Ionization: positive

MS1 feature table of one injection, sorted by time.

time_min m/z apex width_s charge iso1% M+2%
12.95 101.070 1.8e1 12 - - -
12.95 114.014 9.7e0 6 - - -
12.96 113.964 3.0e1 31 - - -
12.96 186.972 2.8e1 6 - - -
12.96 100.010 2.0e1 8 - - -
12.98 223.989 2.0e1 7 - - -
12.98 142.996 1.3e1 5 - - -
12.99 115.965 2.8e1 30 - - -
13.00 140.991 3.3e1 6 - - -
13.00 145.954 2.5e1 10 - - -
13.01 138.975 1.3e1 4 - - -
13.01 184.987 4.2e1 5 - - -
13.01 340.355 1.0e1 7 - - -
13.02 165.988 1.8e1 4 - - -
13.02 575.419 1.0e1 6 - - -
13.03 117.959 1.5e1 13 - - -
13.06 182.960 3.4e1 5 - - -
13.06 341.262 2.7e1 5 - - -
13.07 144.989 1.2e1 4 - - -
13.10 243.885 2.9e1 8 - - -
13.10 111.980 1.2e1 4 - - -
13.11 337.270 5.6e1 17 - - -
13.11 143.960 5.0e1 15 - - -
13.11 130.965 1.2e1 4 - - -
13.11 138.975 9.5e0 3 - - -
13.12 139.989 6.1e1 7 - - -
13.12 184.983 5.4e1 12 - - -
13.12 137.964 1.8e1 5 - - -
13.12 101.008 1.1e1 11 - - -
13.12 100.958 9.1e0 5 - - -
13.13 340.364 9.4e0 5 - - -
13.14 145.958 2.1e1 9 - - -
13.15 110.018 2.5e1 8 - - -
13.15 509.299 1.3e1 4 - - -
13.16 138.971 1.3e1 4 - - -
13.17 140.994 3.3e1 9 - - -
13.17 241.887 2.2e1 3 - - -
13.17 101.070 2.1e1 17 - - -
13.17 341.269 3.0e1 12 - - -
13.19 186.970 3.1e1 6 - - -
13.19 385.293 1.7e1 4 - - -
13.21 141.953 3.3e1 6 - - -
13.21 128.948 1.5e1 5 - - -
13.21 101.007 1.2e1 3 - - -
13.21 137.965 1.1e1 4 - - -
13.22 138.977 1.3e1 4 - - -
13.22 457.243 1.1e1 7 - - -
13.23 144.979 1.4e1 4 - - -
13.23 245.877 1.3e1 6 - - -
13.24 312.260 2.7e1 4 - - -
13.24 124.958 1.1e1 8 - - -
13.25 337.271 2.8e1 4 - - -
13.26 457.223 1.8e1 4 - - -
13.27 143.956 4.0e1 5 - - -
13.27 140.958 1.5e1 4 - - -
13.27 114.011 1.1e1 9 - - -
13.27 112.959 8.9e0 4 - - -
13.28 101.072 1.8e1 5 - - -
13.29 539.189 2.5e1 6 - - -
13.29 125.962 1.1e1 13 - - -
13.30 154.968 2.2e1 3 - - -
13.30 448.253 1.0e1 5 - - -
13.31 245.879 1.5e1 3 - - -
13.32 465.259 3.5e1 6 - - -
13.33 313.901 9.1e0 5 - - -
13.34 145.951 2.2e1 8 - - -
13.34 117.962 1.2e1 4 - - -
13.36 101.507 1.4e1 5 - - -
13.36 284.910 1.2e1 6 - - -
13.36 417.240 1.0e1 4 - - -
13.37 337.270 3.1e1 4 - - -
13.38 466.249 9.1e0 5 - - -
13.39 141.955 3.6e1 4 - - -
13.39 112.516 3.3e1 41 - - -
13.40 241.886 2.8e1 9 - - -
13.41 139.987 6.5e1 35 - - -
13.41 140.996 4.2e1 9 - - -
13.41 182.964 3.6e1 21 - - -
13.41 590.567 9.1e0 3 - - -
13.42 223.989 2.8e1 7 - - -
13.42 443.330 1.1e1 3 - - -
13.43 110.018 2.8e1 30 - - -
13.43 506.247 1.9e1 6 - - -
13.44 447.244 3.8e1 14 - - -
13.44 639.127 8.1e0 3 - - -
13.45 465.258 4.3e1 4 - - -
13.45 128.951 1.2e1 7 - - -
13.45 100.965 8.1e0 5 - - -
13.46 100.010 1.8e1 25 - - -
13.46 114.016 9.5e0 2 - - -
13.48 483.266 2.0e1 10 - - -
13.48 443.323 1.5e1 3 - - -
13.48 137.965 1.4e1 6 - - -
13.49 115.964 2.9e1 6 - - -
13.49 302.975 1.5e1 5 - - -
13.50 101.072 2.5e1 4 - - -
13.50 101.012 1.1e1 6 - - -
13.51 126.963 8.1e0 6 - - -
13.53 143.960 5.5e1 4 - - -
13.53 154.967 1.6e1 6 - - -
